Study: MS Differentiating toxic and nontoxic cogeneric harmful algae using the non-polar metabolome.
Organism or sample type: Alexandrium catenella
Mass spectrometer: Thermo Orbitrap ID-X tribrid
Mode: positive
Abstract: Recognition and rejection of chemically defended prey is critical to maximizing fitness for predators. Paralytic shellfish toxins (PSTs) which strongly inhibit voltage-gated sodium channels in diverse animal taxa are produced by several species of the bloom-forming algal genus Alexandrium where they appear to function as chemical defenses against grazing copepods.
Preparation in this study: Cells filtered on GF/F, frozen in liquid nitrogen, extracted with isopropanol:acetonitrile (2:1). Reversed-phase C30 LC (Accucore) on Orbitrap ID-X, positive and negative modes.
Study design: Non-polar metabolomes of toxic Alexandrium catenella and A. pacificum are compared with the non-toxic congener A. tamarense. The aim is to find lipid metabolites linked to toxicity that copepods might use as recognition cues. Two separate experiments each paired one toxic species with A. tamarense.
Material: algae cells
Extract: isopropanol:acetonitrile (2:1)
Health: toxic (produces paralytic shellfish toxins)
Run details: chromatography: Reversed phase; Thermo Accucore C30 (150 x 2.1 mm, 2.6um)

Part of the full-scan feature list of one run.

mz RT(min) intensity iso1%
716.567 3.34 1.5e6 38
858.540 3.34 1.4e6 73
636.520 3.34 1.3e6 -
602.499 3.35 3.6e6 39
740.531 3.35 1.1e6 30
816.598 3.35 1.0e6 -
740.546 3.35 9.4e5 -
862.541 3.35 8.1e5 -
651.494 3.35 4.2e5 47
638.463 3.36 1.4e6 71
816.562 3.36 6.2e5 -
640.515 3.36 6.0e5 -
834.540 3.37 6.3e5 -
865.579 3.38 2.1e6 -
928.599 3.38 1.7e6 47
954.615 3.38 1.6e6 -
824.646 3.38 8.3e5 -
536.588 3.38 6.5e5 39
539.428 3.39 1.0e6 29
604.551 3.39 6.3e5 -
562.504 3.40 1.7e6 31
746.534 3.40 1.5e6 43
811.497 3.40 1.2e6 54
955.618 3.40 1.0e6 32
512.551 3.40 6.2e5 31
778.538 3.40 4.3e5 71
815.805 3.41 4.1e6 51
419.397 3.41 4.0e6 32
470.504 3.41 2.0e6 35
880.928 3.41 1.3e6 64
859.539 3.41 1.1e6 48
787.693 3.41 1.1e6 55
754.583 3.41 7.2e5 64
455.468 3.41 5.4e5 27
652.551 3.41 4.5e5 61
442.473 3.42 2.8e6 39
441.453 3.42 2.5e6 31
748.572 3.42 2.4e6 43
1212.213 3.42 2.3e6 78
629.475 3.42 6.4e5 37
977.839 3.42 6.4e5 49
835.641 3.42 4.7e5 41
770.614 3.44 4.1e6 49
641.546 3.44 5.1e5 -
576.483 3.45 5.2e5 36
857.625 3.45 4.2e5 -
871.533 3.46 1.2e6 52
780.620 3.46 1.1e6 52
405.213 3.46 1.0e6 26
670.504 3.46 7.8e5 48
800.567 3.46 7.1e5 142
1256.736 3.46 4.9e5 100
478.389 3.46 4.7e5 -
956.638 3.47 1.8e6 65
436.342 3.47 6.8e5 35
811.461 3.47 5.2e5 -
866.578 3.48 4.4e6 57
824.604 3.48 3.0e6 47
764.604 3.48 2.5e6 52
780.599 3.48 2.3e6 45
760.573 3.48 1.1e6 40
642.473 3.48 7.8e5 46
686.557 3.48 5.5e5 41
724.573 3.49 4.1e6 39
789.479 3.49 2.2e6 51
626.478 3.49 1.5e6 52
894.609 3.49 8.2e5 53
943.662 3.49 6.9e5 61
889.511 3.49 6.8e5 61
854.602 3.49 5.6e5 -
626.536 3.49 4.6e5 56
684.553 3.49 4.5e5 -
832.557 3.49 4.4e5 65
787.523 3.49 2.5e6 15
678.509 3.49 2.4e6 43
938.672 3.49 1.7e6 73
391.284 3.49 1.6e6 27
812.556 3.49 1.5e6 45
887.555 3.49 8.0e5 27
624.462 3.49 6.6e5 48
1668.072 3.49 6.2e5 109
912.587 3.49 5.1e5 61
868.618 3.49 4.7e5 40
1685.600 3.49 4.4e5 107
1585.068 3.50 2.2e6 118
1551.014 3.50 1.8e6 94
1685.099 3.50 1.4e6 119
1568.041 3.50 1.0e6 100
1585.569 3.50 9.5e5 268
1651.046 3.50 5.9e5 121
1588.075 3.50 4.4e5 26
690.531 3.51 9.1e5 -
800.604 3.51 6.9e5 61
1635.083 3.51 4.6e5 267
788.526 3.51 4.3e5 27
794.578 3.52 1.3e6 51
371.316 3.52 6.7e5 -
879.594 3.52 5.5e5 69
716.546 3.52 5.4e5 49
698.557 3.53 1.9e6 51
710.557 3.53 1.5e6 39
894.667 3.53 1.0e6 46
1210.813 3.53 6.1e5 67
952.687 3.54 1.6e6 68
828.656 3.54 1.3e6 46
875.623 3.54 4.9e5 -
900.635 3.54 4.2e5 -
736.594 3.56 1.0e6 -
930.615 3.57 1.2e6 51
874.619 3.57 1.0e6 -
423.431 3.57 7.0e5 -
842.578 3.57 6.8e5 -
429.373 3.57 5.4e5 -
639.494 3.58 4.0e6 32
656.521 3.58 2.8e6 44
793.558 3.58 2.5e6 51
1099.639 3.58 2.0e6 39
173.448 3.58 1.3e6 -
812.601 3.58 1.2e6 69
770.593 3.58 7.0e5 -
910.571 3.58 5.4e5 -
821.270 3.59 8.6e5 -
808.049 3.59 7.9e5 -
762.528 3.59 7.4e5 46
560.525 3.59 4.7e5 -
956.631 3.60 1.6e6 52
173.449 3.60 9.0e5 -
623.504 3.60 6.9e5 -
771.597 3.60 6.6e5 -
490.447 3.61 4.4e6 32
905.515 3.61 9.4e5 66
518.478 3.61 7.9e5 -
867.594 3.61 2.3e6 54
883.533 3.61 1.3e6 -
626.478 3.61 9.6e5 53
624.507 3.61 5.8e5 -
661.476 3.61 5.3e5 -
531.408 3.63 2.4e6 36
770.578 3.63 9.1e5 -
1636.096 3.63 6.9e5 -
1168.775 3.63 5.0e5 -
747.502 3.64 2.6e6 48
576.466 3.64 2.0e6 40
748.549 3.64 1.5e6 51
618.513 3.64 1.1e6 -
553.390 3.64 7.2e5 -
1256.897 3.65 2.5e6 68
698.499 3.65 1.7e6 49
1495.084 3.65 1.1e6 114
966.682 3.65 1.0e6 83
1036.618 3.65 7.5e5 64
632.528 3.65 6.3e5 -
429.373 3.65 5.3e5 27
768.578 3.66 1.0e6 51
662.476 3.66 4.8e5 39
657.449 3.67 1.5e6 50
680.525 3.67 1.3e6 47
726.531 3.67 1.0e6 49
1232.736 3.67 1.0e6 54
740.604 3.68 8.6e5 54
886.571 3.68 6.2e5 46
892.594 3.68 5.4e5 55
1066.813 3.70 1.2e6 65
692.567 3.70 9.5e5 47
411.431 3.70 5.6e5 30
492.405 3.70 4.4e5 38
726.588 3.70 4.2e5 49
436.342 3.71 1.3e6 -
478.389 3.71 9.0e5 34
640.588 3.71 5.7e5 54
416.373 3.71 5.5e5 22
413.266 3.71 5.1e5 -
405.213 3.72 8.7e5 -
703.505 3.72 8.0e5 44
1339.908 3.72 4.2e5 95
1144.699 3.72 2.1e6 60
821.589 3.72 1.4e6 -
810.540 3.72 9.8e5 41
697.423 3.72 5.3e5 39
1149.654 3.72 4.2e5 71
807.573 3.73 6.8e5 42
835.560 3.73 4.5e5 39
882.645 3.73 4.1e5 70
766.547 3.74 1.0e6 -
924.692 3.74 7.5e5 68
771.502 3.75 6.6e5 49
798.588 3.76 1.4e6 58
717.526 3.76 1.1e6 41
1044.668 3.76 5.1e5 75
820.593 3.76 5.0e5 -
392.288 3.76 4.3e5 -
797.518 3.77 1.7e6 39
675.492 3.77 1.4e6 -
698.568 3.77 5.1e5 52
767.550 3.77 5.0e5 -
670.537 3.78 4.8e6 41
937.586 3.78 3.1e6 53
792.563 3.78 2.8e6 52
858.645 3.78 1.2e6 64
956.638 3.78 5.6e5 82
606.530 3.78 4.9e5 -
942.703 3.78 4.8e5 66
712.572 3.78 4.5e5 -
628.494 3.79 1.9e6 49
636.520 3.79 5.0e5 48
445.368 3.79 4.2e5 -
611.536 3.80 9.2e5 46
830.671 3.80 4.8e5 -
576.462 3.81 1.0e6 -
1070.683 3.81 9.1e5 -
809.588 3.82 4.0e6 56
881.610 3.82 1.9e6 -
795.574 3.83 1.9e6 -
652.980 3.83 1.1e6 -
200.276 3.83 6.7e5 -
794.203 3.84 1.7e6 -
1612.695 3.84 1.5e6 -
1611.190 3.84 9.2e5 149
1850.796 3.84 7.7e5 -
549.488 3.84 5.9e5 -
173.449 3.85 2.6e6 -
738.528 3.85 1.9e6 62
807.083 3.85 1.6e6 -
1500.168 3.85 1.6e6 103
692.531 3.85 1.3e6 69
796.578 3.85 1.1e6 -
795.191 3.85 9.1e5 -
808.098 3.85 8.8e5 -
1625.191 3.85 8.0e5 -
788.303 3.85 6.5e5 -
813.194 3.85 5.1e5 -
764.544 3.87 4.6e6 59
396.420 3.87 3.4e6 29
1622.181 3.87 2.5e6 124
824.592 3.87 1.6e6 -
865.570 3.87 7.2e5 -
928.636 3.88 2.9e6 71
1222.886 3.88 1.2e6 -
575.503 3.88 9.9e5 -
1627.218 3.88 8.9e5 -
652.478 3.88 7.8e5 -
1223.387 3.88 6.6e5 -
744.599 3.88 4.9e5 -
840.635 3.89 2.2e6 57
728.567 3.89 2.1e6 33
1481.069 3.89 2.1e6 113
446.420 3.89 1.2e6 -
945.662 3.89 8.2e5 38
768.578 3.90 1.7e6 49
429.394 3.90 7.1e5 -
773.576 3.90 4.7e5 -
726.531 3.91 1.9e6 51
890.573 3.91 1.0e6 -
173.449 3.91 5.7e5 -
726.588 3.93 2.7e6 54
814.582 3.93 2.0e6 90
573.488 3.93 1.4e6 36
552.462 3.93 8.6e5 -
745.502 3.93 7.6e5 45
767.484 3.93 7.4e5 48
782.593 3.93 5.4e5 56
858.645 3.93 4.7e5 59
405.213 3.94 6.0e5 -
683.465 3.94 4.3e5 43
712.572 3.95 1.7e6 50
816.635 3.95 7.1e5 48
768.562 3.95 6.1e5 -
706.541 3.95 5.3e5 46
675.492 3.95 1.1e6 34
987.601 3.96 1.4e6 47
698.568 3.96 1.3e6 39
935.589 3.96 5.8e5 51
1096.699 3.96 4.7e5 77
952.666 3.97 3.8e6 60
806.569 3.97 3.5e6 50
839.528 3.97 2.2e6 48
516.462 3.97 7.3e5 39
922.677 3.97 7.3e5 -
862.604 3.97 7.0e5 52
861.510 3.97 4.5e5 72
832.585 3.98 3.8e6 55
822.609 3.98 4.6e5 41
798.646 3.98 4.6e5 47
752.567 3.99 2.1e6 45
562.504 3.99 8.8e5 39
953.563 3.99 6.3e5 57
470.504 4.00 3.8e6 29
799.534 4.00 1.7e6 55
786.588 4.00 9.1e5 46
734.542 4.00 6.4e5 41
469.484 4.01 2.4e6 26
936.991 4.01 1.6e6 59
498.536 4.01 1.3e6 38
815.724 4.01 1.2e6 55
882.615 4.01 1.0e6 48
625.551 4.01 1.0e6 49
483.500 4.01 6.9e5 24
1365.966 4.01 6.8e5 120
522.597 4.01 5.5e5 54
951.006 4.01 5.4e5 42
919.558 4.01 4.8e5 63
540.583 4.01 4.8e5 38
447.428 4.02 2.5e6 26
941.527 4.02 2.0e6 55
871.868 4.02 1.5e6 72
654.509 4.02 5.5e5 59
1296.307 4.02 5.2e5 91
714.507 4.02 4.2e5 54
860.588 4.03 1.8e6 59
822.586 4.03 7.5e5 -
754.583 4.04 2.1e6 56
578.478 4.04 1.2e6 40
744.562 4.04 1.1e6 51
628.494 4.04 7.1e5 60
583.433 4.04 4.9e5 46
776.565 4.04 4.8e5 47
809.589 4.05 3.5e6 48
749.517 4.05 5.5e5 46
852.635 4.06 1.2e6 59
908.631 4.06 8.4e5 55
760.557 4.06 1.3e6 41
1194.818 4.08 1.3e6 73
1222.849 4.08 5.7e5 102
752.604 4.09 2.5e6 56
944.718 4.09 7.9e5 66
878.566 4.09 4.1e5 67
817.510 4.10 1.7e6 46
570.488 4.10 1.3e6 34
655.526 4.10 7.4e5 34
839.493 4.10 7.1e5 30
904.581 4.10 7.0e5 37
654.567 4.10 7.0e5 38
676.491 4.10 6.4e5 38
840.587 4.10 6.1e5 32
937.568 4.10 5.8e5 38
1128.807 4.10 5.0e5 107
448.451 4.10 4.5e5 40
588.499 4.11 3.3e6 35
694.496 4.11 8.1e5 52
610.481 4.11 7.3e5 59
786.573 4.11 5.8e5 42
451.462 4.12 9.1e5 40
708.512 4.12 7.8e5 40
672.552 4.12 4.6e5 53
732.556 4.13 3.0e6 52
709.480 4.13 2.5e6 43
1130.819 4.13 5.0e5 73
538.567 4.13 5.0e5 29
794.578 4.15 2.3e6 -
799.533 4.15 7.8e5 -
780.562 4.16 2.6e6 58
838.571 4.16 1.8e6 56
949.569 4.16 8.0e5 54
566.478 4.17 1.7e6 38
814.619 4.17 8.4e5 70
864.587 4.17 7.2e5 51
754.631 4.17 4.5e5 41
800.528 4.18 1.7e6 45
667.526 4.18 1.1e6 46
778.547 4.18 9.9e5 51
891.563 4.18 6.6e5 71
689.508 4.18 3.8e6 40
712.584 4.18 2.9e6 44
790.539 4.18 1.9e6 47
684.552 4.18 9.2e5 41
930.645 4.19 1.7e6 61
1014.739 4.19 1.0e6 72
764.625 4.19 4.7e5 58
425.447 4.20 3.1e6 36
958.677 4.20 1.7e6 61
1000.724 4.20 1.6e6 72
512.551 4.20 1.4e6 34
526.567 4.20 9.1e5 33
820.594 4.20 7.7e5 52
935.601 4.21 4.7e5 61
788.565 4.22 1.4e6 57
764.544 4.22 1.4e6 49
1134.839 4.22 5.0e5 81
934.646 4.22 4.8e5 48
748.572 4.23 5.0e5 55
802.619 4.26 1.5e6 57
714.588 4.26 8.3e5 46
518.478 4.26 6.5e5 44
604.494 4.27 2.3e6 47
609.449 4.27 9.8e5 41
1094.844 4.28 2.9e6 69
685.480 4.28 2.4e6 53
708.556 4.28 2.4e6 54
784.630 4.28 1.2e6 49
919.558 4.28 5.1e5 64
775.533 4.29 3.6e6 50
798.609 4.29 7.3e5 50
554.478 4.29 7.9e5 34
768.635 4.30 1.2e6 50
690.507 4.30 8.6e5 38
602.514 4.31 1.9e6 38
810.573 4.31 1.3e6 51
1260.767 4.31 1.1e6 64
584.504 4.31 7.8e5 37
827.599 4.31 6.7e5 56
